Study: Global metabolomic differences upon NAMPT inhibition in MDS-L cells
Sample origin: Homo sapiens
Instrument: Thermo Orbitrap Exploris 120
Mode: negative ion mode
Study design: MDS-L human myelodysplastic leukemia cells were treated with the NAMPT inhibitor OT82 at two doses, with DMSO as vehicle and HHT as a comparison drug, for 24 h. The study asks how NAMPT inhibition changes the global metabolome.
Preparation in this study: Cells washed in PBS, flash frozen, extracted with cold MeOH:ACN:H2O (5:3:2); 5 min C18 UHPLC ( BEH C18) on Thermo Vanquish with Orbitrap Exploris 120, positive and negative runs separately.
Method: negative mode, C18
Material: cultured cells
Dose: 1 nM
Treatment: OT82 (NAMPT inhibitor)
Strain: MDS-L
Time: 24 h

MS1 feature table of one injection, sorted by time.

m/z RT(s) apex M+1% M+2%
791.487 135 1.1e5 - -
241.108 135 1.0e5 - -
645.532 135 7.8e4 - -
131.035 135 7.7e4 - -
134.047 135 6.3e4 - -
713.492 135 5.9e4 - -
71.014 135 5.9e4 - -
217.108 135 5.2e4 - -
722.513 135 1.7e5 - -
579.412 135 1.4e5 - -
241.072 135 1.3e5 - -
417.172 135 8.4e4 - -
802.560 135 6.1e4 - -
162.914 135 5.2e4 - -
850.490 135 5.0e4 - -
342.173 135 2.0e5 - -
817.502 135 1.8e5 - -
401.141 135 1.7e5 - -
253.142 135 1.4e5 - -
463.166 135 1.1e5 - -
74.025 135 6.2e4 - -
435.278 135 6.1e4 - -
317.124 135 5.0e4 - -
397.254 136 1.9e5 - -
392.317 136 1.8e5 - -
388.155 136 1.6e5 - -
527.253 136 1.2e5 - -
698.471 136 1.2e5 84 -
685.463 136 8.1e4 - -
85.030 136 7.1e4 - -
163.040 136 6.9e4 - -
227.202 136 4.8e4 - -
545.264 136 4.5e4 - -
711.479 136 1.8e5 - -
911.566 136 1.6e5 - -
383.280 136 8.6e4 - -
565.246 136 7.0e4 - -
441.253 136 6.9e4 - -
409.262 136 9.2e4 - -
405.286 136 7.9e4 - -
381.260 136 7.8e4 - -
285.083 136 6.0e4 - -
242.176 136 5.9e4 - -
317.161 136 5.4e4 - -
775.549 137 1.6e5 - -
594.376 137 1.2e5 - -
913.580 137 1.2e5 50 -
255.088 137 1.2e5 - -
583.187 137 9.1e4 - -
837.547 137 8.9e4 - -
685.965 137 8.8e4 - -
495.318 137 6.4e4 - -
140.986 137 6.2e4 - -
199.098 137 6.1e4 - -
399.975 137 5.8e4 - -
221.082 137 5.8e4 - -
283.228 137 5.3e4 - -
373.297 137 4.6e4 - -
612.404 137 4.4e4 - -
257.139 137 4.4e4 - -
103.040 137 3.6e5 - -
329.288 137 2.8e5 - -
96.970 137 2.3e5 - -
711.981 137 1.3e5 - -
677.449 137 1.2e5 - -
135.971 137 1.2e5 - -
229.108 137 8.1e4 - -
287.994 137 7.9e4 - -
179.035 137 7.9e4 - -
295.228 137 7.0e4 - -
152.002 137 6.6e4 - -
363.185 137 6.4e4 - -
443.259 137 6.4e4 - -
157.872 137 6.3e4 - -
536.407 137 6.1e4 - -
766.538 137 5.7e4 - -
285.207 137 5.0e4 - -
166.994 137 2.4e5 - -
403.138 137 7.4e4 - -
325.079 137 5.8e4 - -
175.061 137 5.4e4 - -
723.516 137 6.2e4 - -
234.976 137 4.6e4 - -
344.175 138 2.1e5 - -
180.034 138 1.8e5 - -
611.384 138 1.7e5 - -
843.518 138 1.3e5 73 -
653.358 138 1.0e5 - -
271.119 138 9.9e4 - -
215.056 138 9.9e4 - -
433.335 138 8.1e4 - -
581.372 138 6.8e4 - -
117.056 138 6.4e4 - -
367.168 138 6.3e4 - -
612.331 138 6.0e4 - -
185.118 138 5.8e4 - -
73.030 138 5.3e4 - -
169.051 138 4.6e4 - -
510.262 138 4.2e4 - -
141.924 138 4.0e4 - -
